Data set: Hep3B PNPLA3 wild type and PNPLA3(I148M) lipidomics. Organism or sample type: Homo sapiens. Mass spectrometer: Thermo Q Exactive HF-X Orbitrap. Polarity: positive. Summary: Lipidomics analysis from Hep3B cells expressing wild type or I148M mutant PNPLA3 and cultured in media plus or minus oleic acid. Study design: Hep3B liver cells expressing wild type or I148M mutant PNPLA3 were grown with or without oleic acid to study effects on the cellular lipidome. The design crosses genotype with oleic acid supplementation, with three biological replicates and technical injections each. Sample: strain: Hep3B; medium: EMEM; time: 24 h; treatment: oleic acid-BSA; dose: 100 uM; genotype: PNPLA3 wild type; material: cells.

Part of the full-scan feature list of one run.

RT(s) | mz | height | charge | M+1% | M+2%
1208 | 599.5036 | 4.3e6 | - | - | -
1208 | 919.7152 | 3.5e6 | 1 | 50 | -
1208 | 992.8595 | 2.2e6 | - | - | -
1208 | 237.7060 | 1.1e6 | - | - | -
1208 | 665.5979 | 4.2e6 | - | - | -
1208 | 933.7894 | 3.6e6 | 1 | 64 | -
1208 | 940.8262 | 2.3e6 | - | - | -
1208 | 666.6581 | 2.2e6 | - | - | -
1209 | 1704.5094 | 5.0e6 | - | - | -
1209 | 881.7529 | 4.2e6 | 1 | 65 | -
1209 | 1703.5063 | 2.7e6 | - | - | -
1210 | 1711.4833 | 4.3e6 | - | - | -
1210 | 855.7349 | 3.0e6 | - | - | -
1210 | 931.8140 | 2.9e6 | - | - | -
1211 | 875.6881 | 7.7e6 | - | - | -
1211 | 875.8890 | 7.4e6 | - | - | -
1211 | 904.7959 | 6.5e6 | 1 | 55 | -
1211 | 916.8300 | 2.6e6 | - | - | -
1211 | 212.4446 | 2.4e6 | - | - | -
1211 | 212.4393 | 2.4e6 | - | - | -
1212 | 214.3542 | 8.0e6 | - | - | -
1212 | 882.4022 | 7.8e6 | - | - | -
1212 | 1634.5221 | 7.4e6 | 1 | 96 | -
1212 | 856.0495 | 7.1e6 | 1 | 61 | -
1212 | 875.8674 | 6.9e6 | - | - | -
1212 | 842.5735 | 4.7e6 | - | - | -
1212 | 883.4162 | 4.1e6 | - | - | -
1212 | 1685.4627 | 3.9e6 | - | - | -
1212 | 218.6922 | 3.3e6 | - | - | -
1213 | 867.2659 | 6.9e6 | - | - | -
1213 | 868.2581 | 4.3e6 | - | - | -
1213 | 1680.3747 | 3.6e6 | - | - | -
1213 | 218.6981 | 3.4e6 | - | - | -
1213 | 212.1940 | 3.0e6 | - | - | -
1213 | 212.1884 | 2.9e6 | - | - | -
1214 | 857.7584 | 3.8e6 | - | - | -
1214 | 815.8965 | 3.6e6 | - | - | -
1214 | 831.7403 | 3.5e6 | - | - | -
1214 | 829.7026 | 3.3e6 | - | - | -
1214 | 850.8256 | 2.6e6 | - | - | -
1214 | 215.4056 | 1.8e6 | - | - | -
1215 | 214.3577 | 6.1e6 | - | - | -
1216 | 1735.5522 | 8.5e6 | - | - | -
1216 | 302.7921 | 3.0e6 | - | - | -
1216 | 214.3509 | 2.8e6 | - | - | -
1216 | 218.9486 | 2.4e6 | - | - | -
1217 | 892.9477 | 2.6e6 | - | - | -
1217 | 908.7576 | 2.6e6 | - | - | -
1218 | 886.7842 | 7.9e6 | 1 | 64 | -
1218 | 854.7261 | 7.8e6 | - | - | -
1218 | 827.7102 | 7.3e6 | 1 | 44 | -
1218 | 1808.5726 | 4.2e6 | - | - | -
1218 | 1781.5550 | 3.0e6 | 1 | 91 | -
1218 | 869.6985 | 2.5e6 | - | - | -
1218 | 225.2018 | 1.7e6 | - | - | -
1219 | 880.7433 | 8.5e6 | - | - | -
1219 | 860.7687 | 3.8e6 | - | - | -
1219 | 916.8310 | 3.4e6 | - | - | -
1219 | 1737.4976 | 3.2e6 | - | - | -
1219 | 858.7616 | 2.5e6 | - | - | -
1220 | 930.8100 | 6.7e6 | 1 | 72 | -
1220 | 1693.5217 | 6.5e6 | 1 | 121 | 84
1221 | 895.7151 | 4.0e6 | - | - | -
1221 | 1667.5061 | 2.8e6 | 1 | 155 | 83
1222 | 1002.8479 | 7.6e6 | 1 | 64 | -
1222 | 1835.5964 | 4.1e6 | 1 | 125 | 81
1222 | 1029.8686 | 2.9e6 | - | - | -
1222 | 881.7469 | 2.9e6 | - | - | -
1222 | 901.8873 | 2.2e6 | - | - | -
1222 | 861.7711 | 2.0e6 | - | - | -
1222 | 942.8406 | 1.9e6 | - | - | -
1222 | 683.6556 | 1.8e6 | - | - | -
1223 | 982.8415 | 5.4e6 | - | - | -
1223 | 683.6080 | 4.1e6 | - | - | -
1223 | 909.7849 | 3.3e6 | - | - | -
1223 | 1789.5263 | 3.0e6 | - | - | -
1223 | 947.7449 | 2.9e6 | - | - | -
1223 | 834.7550 | 2.6e6 | - | - | -
1223 | 1764.5146 | 2.2e6 | - | - | -
1223 | 700.6064 | 1.7e6 | - | - | -
1224 | 956.8260 | 6.1e6 | 1 | 60 | -
1224 | 921.7313 | 4.0e6 | 1 | 66 | -
1224 | 967.8815 | 1.8e6 | - | - | -
1225 | 274.2737 | 2.6e6 | - | - | -
1225 | 702.6508 | 2.3e6 | - | - | -
1225 | 1776.5279 | 1.4e6 | 1 | 142 | -
1225 | 1054.8796 | 6.6e6 | 1 | 53 | -
1225 | 222.2020 | 1.7e6 | - | - | -
1225 | 631.5652 | 1.6e6 | - | - | -
1226 | 944.8259 | 6.6e6 | 1 | 77 | -
1226 | 909.7312 | 4.2e6 | - | - | -
1226 | 222.1962 | 1.5e6 | - | - | -
1227 | 1028.8650 | 4.7e6 | - | - | -
1227 | 930.8370 | 4.6e6 | 1 | 37 | -
1227 | 1738.5092 | 3.0e6 | 1 | 145 | -
1227 | 845.7595 | 1.9e6 | - | - | -
1227 | 215.9432 | 1.7e6 | - | - | -
1227 | 302.7886 | 1.6e6 | - | - | -
1227 | 215.9487 | 1.6e6 | - | - | -
1228 | 682.6533 | 6.1e6 | - | - | -
